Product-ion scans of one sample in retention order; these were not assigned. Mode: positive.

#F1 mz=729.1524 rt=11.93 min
706.488 999
706.155 831
706.825 559
707.154 321
725.504 113
725.834 112
707.491 95
685.446 75
365.142 49
707.819 47

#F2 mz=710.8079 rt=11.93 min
707.157 999
707.491 532
365.137 280
707.827 220
706.821 181
366.140 102
708.160 68
706.485 65

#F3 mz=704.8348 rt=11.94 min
438.289 999
467.310 986
447.295 963
365.137 886
679.463 865
409.268 799
505.337 784
621.422 739
389.252 725
496.332 705
563.380 687
438.793 571
525.353 567
380.249 553

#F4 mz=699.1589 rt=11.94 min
505.335 999
409.268 946
438.291 925
447.294 883
117.091 849
496.333 835
467.313 824
679.461 820
389.254 817
621.420 759
380.250 715
175.134 666
563.379 625
467.810 486

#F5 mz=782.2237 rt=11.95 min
496.330 999
467.312 819
186.127 747
563.380 681
409.270 660
438.786 616
554.374 601
505.336 595
621.419 593
525.355 591
389.250 586
438.290 576
467.815 519
380.247 500

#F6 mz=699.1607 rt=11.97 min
447.295 999
467.313 997
438.291 991
409.269 937
117.091 850
496.335 817
389.253 789
505.334 780
679.465 700
563.380 692
380.247 637
175.133 626
621.419 548
525.354 509

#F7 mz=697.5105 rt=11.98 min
438.291 999
467.312 907
447.297 779
409.268 656
117.091 654
389.250 614
496.332 586
621.418 528
505.337 525
175.133 520
525.354 451
438.793 424
186.126 412
467.813 408

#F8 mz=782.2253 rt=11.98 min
447.294 999
409.268 839
467.306 802
380.253 753
737.500 705
621.422 698
175.134 663
117.091 658
496.331 658
438.288 648
706.487 635
467.812 621
525.354 619
505.339 561

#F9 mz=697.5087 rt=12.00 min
447.294 999
409.271 968
467.310 936
438.290 924
380.245 779
117.092 750
389.253 750
496.332 703
438.793 668
186.126 548
525.351 535
505.334 506
621.418 503
554.371 496

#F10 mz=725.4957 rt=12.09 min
725.499 999
706.487 417
706.151 385
706.821 288
707.155 86
496.328 74
175.135 72
467.304 64
563.375 60
438.288 57
525.358 55
525.853 51
380.253 45
371.245 42

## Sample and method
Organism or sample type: Homo sapiens
MS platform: maXis
Study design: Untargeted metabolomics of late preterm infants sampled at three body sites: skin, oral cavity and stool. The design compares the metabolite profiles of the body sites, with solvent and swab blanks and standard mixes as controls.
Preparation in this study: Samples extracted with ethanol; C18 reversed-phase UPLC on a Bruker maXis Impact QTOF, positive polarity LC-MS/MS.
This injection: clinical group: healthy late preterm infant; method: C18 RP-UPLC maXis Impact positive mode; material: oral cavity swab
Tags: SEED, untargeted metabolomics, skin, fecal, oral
